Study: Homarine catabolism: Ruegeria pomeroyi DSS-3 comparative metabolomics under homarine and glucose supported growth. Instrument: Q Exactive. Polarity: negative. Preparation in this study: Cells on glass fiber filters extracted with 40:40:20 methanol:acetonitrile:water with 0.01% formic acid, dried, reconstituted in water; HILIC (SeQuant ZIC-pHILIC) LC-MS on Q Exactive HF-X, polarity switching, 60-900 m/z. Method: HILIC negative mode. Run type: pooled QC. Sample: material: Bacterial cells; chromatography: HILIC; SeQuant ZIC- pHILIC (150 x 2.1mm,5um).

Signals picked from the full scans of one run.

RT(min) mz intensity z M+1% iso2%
23.29 134.0542 3.9e4 - - -
23.30 219.0518 4.7e4 - - -
23.32 238.8886 5.3e4 - - -
23.32 204.0520 5.0e4 - - -
23.33 116.9274 1.5e5 - - -
23.33 166.0249 7.0e4 - - -
23.33 229.0839 5.6e4 - - -
23.33 160.0700 4.5e4 - - -
23.33 258.0994 3.9e4 - - -
23.35 254.9190 1.0e5 - - -
23.35 158.0715 5.7e4 - - -
23.36 255.0999 6.0e4 - - -
23.38 234.0993 6.2e4 - - -
23.40 112.0028 1.5e5 - - -
23.40 214.0802 1.0e5 - - -
23.40 129.0546 7.1e4 - - -
23.40 196.9350 6.3e4 - - -
23.40 142.0499 6.1e4 - - -
23.40 205.1593 5.8e4 - - -
23.40 136.0393 5.6e4 - - -
23.40 225.0890 4.0e4 - - -
23.41 84.0442 5.9e4 - - -
23.41 283.2642 4.6e4 - - -
23.41 80.0120 4.4e4 - - -
23.43 115.0753 2.0e5 - - -
23.43 196.0621 6.6e4 - - -
23.43 145.0398 5.6e4 - - -
23.43 240.0888 5.6e4 - - -
23.43 271.0950 4.4e4 - - -
23.44 137.0457 2.4e5 - - -
23.44 109.0031 1.1e5 - - -
23.44 158.0462 8.2e4 - - -
23.44 170.0463 4.7e4 - - -
23.46 61.0359 1.3e5 - - -
23.46 165.0661 6.7e4 - - -
23.46 142.0249 6.7e4 - - -
23.46 80.0241 5.5e4 - - -
23.46 179.0455 5.2e4 - - -
23.47 126.0661 7.3e4 - - -
23.47 93.0195 7.0e4 - - -
23.47 118.0078 6.6e4 - - -
23.47 149.0823 5.8e4 - - -
23.47 258.0994 5.4e4 - - -
23.47 161.0348 5.3e4 - - -
23.49 61.0010 2.3e5 - - -
23.49 107.0368 8.4e4 - - -
23.49 164.0569 7.3e4 - - -
23.49 150.0493 5.0e4 - - -
23.49 184.0357 4.8e4 - - -
23.51 78.9578 1.0e5 - - -
23.51 167.0646 5.8e4 - - -
23.51 151.0333 5.1e4 - - -
23.52 135.0553 2.6e5 - - -
23.52 147.0554 1.0e5 - - -
23.52 233.0677 9.8e4 - - -
23.52 103.0139 5.0e4 - - -
23.54 115.0137 2.1e5 - - -
23.54 293.1758 6.8e4 - - -
23.56 85.0031 2.7e5 - - -
23.56 226.0730 8.0e4 - - -
23.56 174.0777 7.8e4 - - -
23.56 201.0412 5.9e4 - - -
23.56 242.1045 5.2e4 - - -
23.56 103.0289 5.1e4 - - -
23.57 84.9894 6.3e4 - - -
23.57 160.9091 5.5e4 - - -
23.59 74.9925 1.3e5 - - -
23.60 156.0558 9.5e4 - - -
23.60 162.0776 9.1e4 - - -
23.60 185.0824 8.4e4 - - -
23.60 169.0510 6.2e4 - - -
23.60 80.0124 5.9e4 - - -
23.62 406.9023 1.2e5 - - -
23.62 203.0933 1.0e5 - - -
23.62 106.0159 8.6e4 - - -
23.62 124.0267 6.2e4 - - -
23.62 225.0624 5.8e4 - - -
23.62 114.0548 5.5e4 - - -
23.62 77.0132 4.6e4 - - -
23.62 131.0603 4.5e4 - - -
23.64 154.9588 9.2e4 - - -
23.64 231.0885 6.8e4 - - -
23.64 123.0665 6.3e4 - - -
23.64 126.0549 5.3e4 - - -
23.65 228.0696 9.3e4 - - -
23.65 181.0611 7.5e4 - - -
23.65 170.0463 6.3e4 - - -
23.67 262.9073 9.8e4 - - -
23.67 144.0193 8.7e4 - - -
23.68 61.0166 2.1e5 - - -
23.68 215.0680 7.7e4 - - -
23.68 164.9384 7.2e4 - - -
23.68 123.8668 4.5e4 - - -
23.70 214.0811 1.2e5 - - -
23.70 151.0696 9.7e4 - - -
23.70 80.0127 9.3e4 - - -
23.70 183.0669 8.0e4 - - -
23.70 173.9566 7.9e4 - - -
23.70 157.0113 7.0e4 - - -
23.70 215.0932 6.2e4 - - -
